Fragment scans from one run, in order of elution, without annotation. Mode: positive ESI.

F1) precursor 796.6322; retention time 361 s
233.1912=1000,779.5102=936,133.0884=587,780.5154=540,103.0562=476,369.6515=444,280.8182=413,328.2236=413,243.1210=397,247.0881=397,621.7827=397,628.6834=397,662.4372=397,126.0621=381,134.0818=381,135.1156=381,213.1604=381,314.2019=381,497.1197=381,515.2949=381,135.0751=365,155.1053=365

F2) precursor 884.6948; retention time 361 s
121.0624=1000,133.0890=754,147.0811=689,233.1920=623,123.0751=524,204.0943=475,190.1333=442,209.0582=442,277.2147=442,313.2440=442,619.3111=442,425.2021=410,517.0386=410,584.3557=410,227.0575=393,298.1712=393,509.2915=393,149.0953=377,165.1174=377,208.1191=377,525.7921=361,751.6586=361

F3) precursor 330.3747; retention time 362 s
149.0586=1000,312.3246=652,105.0338=546,150.0632=314,282.3136=118,268.3052=112,313.3266=112,265.0300=78,258.1759=75,283.3161=71,288.2335=71,225.1630=68,266.1154=68,109.0988=65,209.0668=65,311.1958=62,321.1763=62,275.1363=59,310.3203=59,313.1033=59,294.3085=53,312.0452=47

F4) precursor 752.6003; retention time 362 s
735.4849=1000,736.4849=851,233.1895=580,133.0822=393,234.1885=383,321.2431=374,277.2131=327,353.2231=327,364.1927=318,532.3182=318,278.2220=299,220.1297=290,403.2107=290,381.2089=280,750.4490=280,721.2974=271,233.0872=262,394.2025=252,454.2392=252,473.2222=252,604.7905=252,307.1160=243

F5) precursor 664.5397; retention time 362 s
647.4364=1000,365.1325=660,133.0867=348,147.0762=326,105.0357=298,309.1927=248,339.2035=248,321.2531=234,233.1836=213,505.1539=199,122.0700=192,493.2306=192,648.4459=184,211.1072=170,221.1366=170,267.2162=170,303.1946=170,277.2139=163,461.2998=163,116.9269=156,121.0667=156,136.0830=156

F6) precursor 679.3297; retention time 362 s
365.1367=1000,337.1039=559,338.1107=213,366.1402=209,676.3266=78,336.2267=54,337.2021=52,319.1981=50,335.2128=50,355.2171=44,367.1409=40,360.7037=39,351.1915=38,502.1731=38,501.2556=36,582.2220=36,337.0245=35,336.0615=34,170.0023=32,261.0186=32,345.1581=32,355.1791=32

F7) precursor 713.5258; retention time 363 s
366.1385=1000,367.1424=846,365.1347=699,368.1451=369,710.4968=167,369.1482=115,163.0705=77,542.3288=66,567.7111=59,315.1508=57,545.2684=57,709.4960=57,174.0811=54,287.1458=54,580.2487=54,285.2169=52,369.2388=52,429.7447=52,533.2499=52,128.0658=50,193.1030=50,254.9921=50

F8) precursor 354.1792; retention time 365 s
105.0341=1000,163.0766=788,293.1193=459,307.0843=318,106.0359=294,267.0469=294,219.0527=282,292.1963=271,163.0238=259,173.0122=259,294.1317=259,107.0647=235,145.0635=235,164.0771=235,285.0487=235,303.0776=235,309.2798=235,314.1840=235,125.0972=224,199.0445=224,239.0808=224,313.1810=212

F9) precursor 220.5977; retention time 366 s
105.0338=1000,209.0630=841,197.0167=277,163.0721=265,218.0695=261,178.9994=242,200.0603=170,160.9905=155,164.0806=148,215.0225=148,180.0042=129,169.1865=106,119.0845=102,211.0550=99,106.0364=95,195.0501=95,150.9814=91,172.9913=91,181.0380=91,208.1017=91,216.0233=91,117.0020=87

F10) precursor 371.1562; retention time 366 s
105.0333=1000,163.0749=817,106.0379=282,369.1172=216,368.1519=174,369.3478=169,212.9803=164,265.2272=155,350.1627=150,164.0754=145,235.0063=145,309.0903=131,369.2231=131,239.1669=122,198.0047=117,310.1021=117,211.0002=113,293.0484=113,149.0539=108,164.9912=108,261.0312=108,310.3052=108

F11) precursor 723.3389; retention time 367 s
381.1100=1000,382.1140=241,383.1092=176,384.1198=62

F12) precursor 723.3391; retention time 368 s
381.1097=1000,382.1126=297,383.1129=118,384.1073=40

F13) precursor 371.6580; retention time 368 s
163.0748=1000,105.0338=712,370.1152=621,106.0375=115,293.0290=115,369.1491=115,164.0802=106,252.0037=106,132.9804=100,369.3510=97,149.0638=94,223.0022=94,255.1287=88,310.0981=79,292.2850=74,309.0840=71,335.3002=71,97.1016=68,181.0088=68,295.0294=65,354.3164=65,147.1160=62

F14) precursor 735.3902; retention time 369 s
225.1519=1000,287.1896=901,243.1611=837,261.1703=692,269.1777=622,313.2064=569,331.2166=546,411.1766=384,105.0320=372,244.1694=291,332.2196=285,393.1588=261,163.0759=232,314.2013=232,270.1772=215,289.1961=203,349.2123=203,369.1392=198,394.1599=198,305.1955=192,311.1855=186,226.1558=180

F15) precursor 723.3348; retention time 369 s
381.1101=1000,382.1127=432,365.1342=401,366.1427=376,383.1160=107,367.1404=67,378.2150=65,393.1607=65,275.2591=63,163.1228=58,329.1823=58,231.1030=56,381.2235=56,397.1923=56,720.3496=56,225.1240=53,583.8652=53,105.0337=51,148.0507=51,178.9973=51,292.2852=51,366.1921=51

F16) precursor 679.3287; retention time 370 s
365.1359=1000,337.1038=512,366.1378=408,338.1077=131,301.2311=33,599.3997=33,601.3113=33,367.1411=31

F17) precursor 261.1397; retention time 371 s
245.2244=1000,203.1798=854,127.1089=537,148.0991=537,179.1836=537,122.0998=488,165.1224=488,173.1355=488,121.1022=464,123.0376=464,143.0946=464,259.1617=464,259.1200=439

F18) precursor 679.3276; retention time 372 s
365.1362=1000,337.1027=643,366.1378=335,338.1074=93,367.1434=72,365.0288=42,677.4598=42,393.1577=41,368.1444=40,322.1497=37,332.2378=37,333.1771=37,117.0731=35,337.1986=35,349.1813=35,546.3087=35,552.9886=35,245.1634=34,107.0524=32,163.0670=32,209.1616=32,215.1068=32

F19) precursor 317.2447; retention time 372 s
149.0599=1000,105.0333=131,150.0621=125,105.0499=82,231.2149=82,137.0961=79,152.1136=79,303.9150=79,127.1067=76,175.1500=76,176.1517=73,111.1205=70,263.2398=70,185.1544=67,196.1236=67,261.1855=67,78.9963=64,139.0376=64,163.0770=64,226.1814=64,279.1912=61,91.0525=58

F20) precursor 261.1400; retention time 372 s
245.2239=1000,155.0532=674,147.1192=628,175.0819=581,191.1599=581,125.0994=535,210.1490=535,105.0743=512,91.0516=488,193.1250=488,259.1810=488,95.0842=465,225.1479=465,135.0851=442,250.1384=442,259.0942=442

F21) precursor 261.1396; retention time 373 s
245.1852=1000,259.1138=1000,209.0408=849,161.0951=788,252.1235=788,163.0721=728,141.1344=697,239.0594=697,109.1008=667,137.1008=667,259.0925=667,128.0297=637,245.2241=637,189.1639=606,207.1428=606,209.1501=606,218.0828=606,241.1113=606,175.1465=515,246.2275=515,226.9594=485

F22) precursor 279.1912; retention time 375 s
149.0229=1000,121.0296=219,150.0233=168,167.0314=168,147.1183=143,272.0480=86,149.1341=83,161.1272=70,163.1483=70,166.1742=70,169.0392=70,181.1237=70,223.0970=70,223.1416=70,113.0634=67,220.2079=67,263.2372=67,269.1078=67,99.0806=63,151.0732=63,195.1335=63,257.1396=63

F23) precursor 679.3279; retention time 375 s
365.1362=1000,337.1043=431,366.1386=316,338.1055=91,367.1395=58,677.2807=52,157.1000=47,257.1422=46,133.0862=39,676.7779=38,478.2439=34,127.0731=33,136.1270=32,625.4219=31

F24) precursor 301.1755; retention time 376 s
279.0548=1000,256.1761=963,168.9331=926,230.1004=926,109.0634=889,150.0630=889,281.1812=889,109.0987=852,277.1482=852,113.0570=815,241.0278=815,187.1210=778,285.1460=778,298.2705=778,129.0982=741,157.1224=741,249.2240=741,275.1497=741,141.1083=704,169.0443=704,241.1914=704,247.1316=704

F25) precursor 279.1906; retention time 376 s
149.0230=1000,150.0295=156,121.0326=82,167.0366=70,277.2152=70,221.2298=68,105.0294=53,240.1488=51,261.1853=51,163.0762=49,108.0731=47,150.0995=47,165.1607=47,205.0813=47,239.1362=47,275.1523=47,139.1524=45,145.0970=45,175.1081=45,107.0667=43,119.0850=43,147.1156=43

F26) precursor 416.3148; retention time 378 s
319.2853=1000,320.2888=277,151.0955=223,141.1108=98,133.0840=72,336.3069=65,134.0863=64,414.3416=49,257.2423=47,124.9972=44,157.1225=44,398.3959=43,208.0387=41,259.0850=41,324.9071=41,370.2212=39,98.1053=36,231.0577=36,321.2872=36,328.1695=36,150.9315=34,281.2248=34

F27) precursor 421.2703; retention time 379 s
341.2654=1000,342.2714=281,387.7192=76,227.2003=71,112.0908=62,315.1964=60,172.0355=57,378.0937=57,159.0323=55,208.0300=55,209.0839=55,407.3170=55,419.2979=55,133.1027=53,153.1329=50,292.0807=50,163.0365=48,141.1179=46,151.0945=46,217.1441=46,262.1084=46,275.1691=46

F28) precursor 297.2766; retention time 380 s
169.1219=1000,279.2326=524,155.1421=245,109.1023=243,123.1154=228,127.1127=183,121.1008=174,251.2394=171,161.1334=159,107.0811=129,178.9972=129,179.1415=126,125.0959=123,191.1448=123,170.1251=111,277.2150=111,209.1524=99,261.2178=99,151.1512=90,193.1593=87,176.1516=84,216.0876=84

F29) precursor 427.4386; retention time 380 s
324.3250=1000,325.3290=238,326.3365=64,211.9301=61,395.2487=40,266.1767=36,324.2155=36,177.1178=34,267.1645=33,324.4016=33,213.1398=31,261.0600=31

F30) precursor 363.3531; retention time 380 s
164.0773=1000,163.0746=790,105.0341=430,133.0844=421,106.0385=368,195.1207=290,361.2314=281,151.0975=202,203.0388=202,306.1129=202,271.1172=193,326.2306=193,163.8625=184,345.2426=175,249.0513=167,251.0856=167,165.0814=123

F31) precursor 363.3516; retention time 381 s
163.0763=1000,105.0332=894,195.1222=436,125.0949=298,233.1689=287,361.2360=266,106.0365=245,243.0992=245,305.1258=245,326.6798=234,153.0075=213,163.0060=213,165.0815=213,169.1012=213,289.1792=213,133.0832=202,164.0785=202,328.7892=202,177.1140=170

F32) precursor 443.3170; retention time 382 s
363.3105=1000,195.1236=508,364.3171=394,133.0872=197,441.3133=184,257.2473=115,365.3195=115,319.2831=95,441.2619=92,171.0823=82,136.1084=75,425.3658=75,396.2260=72,177.1638=69,257.1618=69,132.0770=66,183.1254=66,401.1607=66,151.0951=62,251.2023=62,358.1890=62,440.3737=52

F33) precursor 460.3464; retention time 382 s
363.3102=1000,364.3158=327,195.1238=239,133.0853=171,380.3369=168,177.1253=134,365.3120=93,422.1813=90,371.1589=78,442.3230=71,134.0879=66,126.0419=63,196.1290=63,292.1929=63,189.1665=61,220.1753=61,422.2385=61,93.0689=59,156.9305=59,233.0756=59,351.1456=59,153.1255=56

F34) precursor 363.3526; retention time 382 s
105.0330=1000,164.0804=933,163.0748=733,106.0392=362,177.1109=343,195.1207=333,133.0830=286,258.2534=257,263.1234=238,117.0902=229,191.1076=229,217.1939=229,328.2738=229,169.1968=219,243.0976=219,151.0957=209,324.1690=209,167.1855=200,195.0279=200,275.2614=200,245.1446=190,275.2021=190

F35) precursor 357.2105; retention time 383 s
163.0747=1000,105.0327=285,177.0892=144,319.2222=99,119.0476=81,355.2765=81,210.1057=63,99.0805=58,170.0099=58,107.0668=56,291.1877=56,140.0263=53,347.2258=53,151.1537=51,152.0669=51,164.0739=51,178.0873=51,277.2277=51,308.3399=51,339.3621=51,343.1917=51,207.1649=48

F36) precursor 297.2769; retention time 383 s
183.1383=1000,251.2374=787,169.1601=330,279.2308=290,184.1402=268,252.2398=262,170.1649=114,243.2120=110,261.2229=109,280.2307=94,233.2306=88,181.1568=77,123.1159=69,137.1318=69,153.1316=69,109.0987=58,141.1281=58,169.1244=54,257.2875=52,95.0852=51,161.1010=51,111.0808=49

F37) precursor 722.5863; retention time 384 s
379.1595=1000,705.4777=622,365.1320=513,380.1515=441,381.1138=342,563.2093=243,133.0866=234,167.1058=234,706.5027=234,145.0659=225,287.1843=225,301.2724=225,100.0487=216,221.1380=216,395.1737=216,165.0482=207,184.0791=207,314.2439=207,386.7996=207,201.9354=198,265.1721=198,407.2768=198

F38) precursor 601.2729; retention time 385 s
365.1367=1000,366.1404=306,233.0756=235,315.2845=229,594.4131=212,163.0745=200,593.9119=188,261.1108=176,590.8906=176,277.8503=171,502.8035=165,150.0678=159,279.7128=159,583.3508=159,316.2950=147,317.3142=147,514.2386=147,133.0820=141,471.1736=141,499.3159=141,505.2783=141,595.3795=141

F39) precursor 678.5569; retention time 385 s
365.1368=1000,337.1036=800,366.1368=272,338.1085=129,661.4514=119,463.2486=63,219.1233=53,662.4500=49,221.1362=48,461.8673=48,147.0877=46,282.2758=44,287.1371=44,135.1197=42,143.1135=42,292.2267=42,167.1058=41,203.1323=41,295.7039=41,305.2299=39,318.0124=39,337.2357=39

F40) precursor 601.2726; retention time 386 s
365.1339=1000,366.1433=415,261.1089=396,133.0818=159,596.4013=152,594.4311=133,593.9143=126,265.1656=111,181.2012=104,598.3849=104,177.1146=100,262.1083=100,298.7375=100,492.4398=100,140.0074=96,364.2440=96,481.3356=96,505.2751=96,127.1469=93,182.0694=93,188.1014=93,291.1536=93

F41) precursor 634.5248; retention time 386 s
617.4266=1000,337.1053=850,618.4192=816,177.1121=494,365.1346=437,133.0867=425,161.0899=368,619.4402=368,632.4285=356,134.0931=345,335.1758=345,253.1472=333,128.1511=322,119.0844=310,291.2337=310,160.1198=299,597.4487=299,316.2242=287,107.0873=276,216.9565=276,238.1348=276,355.1884=276

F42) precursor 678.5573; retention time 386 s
365.1354=1000,337.1040=530,366.1391=243,338.1057=96,367.1400=85,363.2491=56,661.4466=56,133.0850=53,422.8800=42,676.4497=42,274.3022=39,674.9147=39,309.1888=36,106.0364=35,320.7413=35,519.3326=35,536.7996=35,643.4250=35,253.1440=33,353.2051=33,582.3619=33,664.4746=33

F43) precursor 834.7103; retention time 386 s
832.5910=1000,818.5788=392,191.0883=365,225.1477=365,325.3369=365,343.3131=365,656.6101=351,828.3261=351,344.1462=338,630.2739=338,304.9485=324,365.1481=324,441.2624=324,464.9104=324,255.0933=311,283.0647=311,379.0684=311,390.2444=311,535.7314=311,627.3036=311,176.1278=297,291.1400=297

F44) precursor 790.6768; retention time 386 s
788.5678=1000,133.0848=677,773.5617=473,772.5536=441,774.5587=409,265.1591=333,743.4650=301,722.8885=290,130.0828=269,770.0466=269,177.1161=258,186.1648=258,269.2608=258,315.2895=258,554.2606=258,524.7568=247,313.2717=237,429.0066=237,595.7725=237,776.5582=237,89.0599=226,115.0509=226

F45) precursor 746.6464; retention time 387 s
744.5457=1000,729.5406=526,729.5318=421,233.0748=395,353.2191=395,730.5294=359,315.2916=316,693.4868=307,195.1278=254,564.7722=246,648.3875=237,267.0859=228,221.1411=219,286.1912=219,567.2510=219,743.5627=219,537.7722=210,395.1500=202,507.9905=202,529.4040=202,656.9109=202,744.7778=202

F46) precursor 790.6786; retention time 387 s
773.5611=1000,788.5720=969,790.6785=437,149.0660=422,295.6869=422,513.7519=422,265.1624=406,668.3604=391,203.1720=375,316.3340=375,337.1010=375,525.7914=359,585.2493=359,701.4421=359,704.7478=359,133.0797=344,611.7974=344,233.0764=328,251.1739=328,475.2957=328,538.3257=328,657.3876=328

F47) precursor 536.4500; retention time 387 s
527.8846=1000,528.3801=614,177.1089=352,530.3537=296,133.0860=290,337.1067=276,530.8524=248,519.3554=200,386.7957=193,183.1415=186,233.0808=186,261.1105=186,529.3720=186,253.0745=179,317.7005=179,463.2487=172,460.3133=165,102.0735=159,117.0922=159,331.1801=159,384.7337=159,425.2180=152

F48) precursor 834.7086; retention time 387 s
817.5820=1000,832.6032=727,133.0835=572,815.5659=454,445.3000=403,816.5822=338,417.7237=325,627.2776=325,218.1091=312,367.2124=312,537.3020=312,533.2447=299,131.0712=286,208.1218=286,224.1554=286,255.0902=286,557.2090=286,672.3810=286,238.9763=273,244.1680=273,251.2212=273,321.8105=273

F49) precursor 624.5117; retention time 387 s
622.3870=1000,133.0863=966,622.8903=949,622.4286=897,616.4211=742,605.4158=724,591.3482=587,545.1935=569,282.1323=552,333.1868=552,337.1008=517,419.2571=517,361.2548=500,547.5638=466,241.1451=448,283.0347=448,395.2686=448,142.9328=414,193.1166=414,359.1717=414,538.3303=414,616.9396=414

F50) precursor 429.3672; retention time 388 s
133.0843=1000,210.1173=828,177.1100=781,329.1871=656,311.3019=594,427.3643=547,232.1317=516,102.0680=500,155.0952=484,188.1077=484,415.2445=453,291.2284=438,145.0132=422,426.2561=422,135.0804=391,268.7196=375,285.1332=375,361.3040=375,131.0689=359,166.0921=359,300.2690=359,356.0547=359

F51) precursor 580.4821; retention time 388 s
578.3696=1000,571.9061=879,572.3993=868,572.9083=868,163.0733=846,133.0873=737,149.0611=693,480.8035=593,525.2324=495,193.0854=462,337.1009=440,341.1107=440,574.3689=440,134.0916=429,574.8744=396,482.5450=385,261.1075=352,578.8586=352,371.2355=341,221.1292=319,577.3825=319,166.1075=308

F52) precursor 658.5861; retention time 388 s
641.4840=1000,656.4946=845,365.1334=633,133.0857=607,642.4890=426,459.2800=329,639.4677=239,397.2477=226,199.1226=213,188.1015=200,643.4901=200,113.0592=194,107.0812=187,453.3329=187,127.1448=181,221.1409=181,177.1078=174,222.1417=168,395.9539=168,422.3570=168,428.7598=168,524.7617=168

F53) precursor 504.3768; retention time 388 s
407.3368=1000,424.3636=334,485.3443=254,408.3403=211,359.2090=195,133.0847=134,221.1342=108,502.3752=87,425.3658=82,409.3466=68,209.1222=66,486.3543=64,239.1470=63,497.0971=54,247.2098=52,290.2249=51,331.2200=51,385.2215=51,177.1139=49,199.1309=47,487.3556=47,193.1250=45

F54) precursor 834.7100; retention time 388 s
832.5966=1000,531.2515=757,817.5895=538,532.2548=526,277.1880=397,492.5504=372,143.0874=308,221.1382=308,316.2881=308,387.2886=308,586.2071=308,117.0988=295,157.1000=295,251.0700=295,131.0803=282,184.0737=282,265.1592=282,406.2503=282,508.3895=282,717.8566=282,265.1074=269,309.1928=269

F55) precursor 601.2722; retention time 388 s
365.1339=1000,261.1075=516,105.0335=443,593.9218=443,594.4180=352,595.4040=352,502.8132=336,598.3928=336,594.9216=328,596.8970=320,177.1150=311,597.9004=287,366.1385=279,567.3286=270,109.0530=254,235.1252=254,221.1396=238,598.3602=238,298.7480=229,127.1492=221,275.1328=221,287.1709=221

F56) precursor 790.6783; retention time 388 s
773.5594=1000,788.5757=835,133.0849=553,309.1802=369,105.0702=359,774.5632=311,496.2419=282,267.1574=272,365.1337=272,207.0561=252,366.7440=252,187.0585=243,262.0473=243,271.1861=243,549.3194=243,453.3185=233,761.1346=233,271.2599=223,351.1941=223,412.3056=214,573.3621=214,724.9111=214

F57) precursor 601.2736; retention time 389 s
365.1363=1000,133.0840=399,594.4119=350,261.1104=297,271.2683=251,593.9158=251,320.7506=224,221.1357=217,177.1120=209,494.2978=190,254.1376=179,163.0734=171,598.4041=167,366.1360=164,594.9458=148,503.2994=141,319.2227=137,596.8950=137,316.2927=133,233.0750=129,502.8106=129,389.2634=125

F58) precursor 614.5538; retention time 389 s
597.4566=1000,598.4562=821,612.4639=650,337.1001=471,415.2508=463,595.4431=455,599.4554=439,309.1936=350,177.1106=341,315.2847=301,221.1321=268,319.2248=268,323.2355=268,320.7487=236,494.3040=236,218.1033=228,113.0338=219,596.4397=219,354.2563=211,195.1391=203,604.8879=203,612.3871=203

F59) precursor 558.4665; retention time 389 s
550.3895=1000,549.8920=846,261.1116=781,556.8542=716,556.3488=561,133.0829=529,89.0619=366,552.8687=309,377.2129=301,555.6663=285,552.3646=276,555.3660=236,459.5375=228,550.3453=228,551.3804=220,447.2431=211,541.3731=211,262.1228=203,553.3904=203,556.4040=203,102.0670=195,113.1311=195

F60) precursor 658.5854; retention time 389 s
641.4802=1000,656.4885=916,365.1377=451,221.1384=245,640.4798=245,642.4808=245,252.1677=187,459.2870=187,271.2625=181,337.1065=181,643.4856=181,117.0687=174,552.7314=168,569.7022=168,624.8253=168,644.4802=168,99.0845=161,125.1372=161,397.3191=161,639.4651=161,362.3290=155,522.7233=155

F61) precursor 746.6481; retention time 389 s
744.5472=1000,730.5419=682,729.5382=659,441.2503=506,484.3735=388,375.2267=376,548.3367=376,298.7413=341,483.3691=341,184.1197=318,362.1436=318,133.0821=306,407.0403=306,365.1414=294,466.0219=294,466.2065=294,542.2359=282,631.0933=282,265.1614=271,309.2625=271,312.2558=271,313.2685=271

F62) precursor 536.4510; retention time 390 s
527.8729=1000,528.3769=372,530.3525=316,530.8488=293,532.8626=241,534.3397=222,528.8736=192,436.7684=188,133.0866=165,221.1396=158,317.6971=158,533.3912=150,531.3536=147,534.8321=147,271.2529=135,345.2347=124,451.3438=124,520.3507=124,239.1455=120,89.0637=116,265.1626=116,486.3131=116

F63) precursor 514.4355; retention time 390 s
505.8624=1000,506.3650=566,508.3437=491,512.3237=297,512.8268=266,508.8389=256,506.8659=214,414.7624=186,177.1122=178,419.2209=165,133.0872=152,397.2401=127,407.2492=121,221.1403=114,315.2976=109,117.0896=98,333.1851=93,417.2299=90,316.2848=85,276.1696=83,512.0118=80,506.4505=78

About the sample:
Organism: Homo sapiens
Acquired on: maXis
Run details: material: skin swab
Study: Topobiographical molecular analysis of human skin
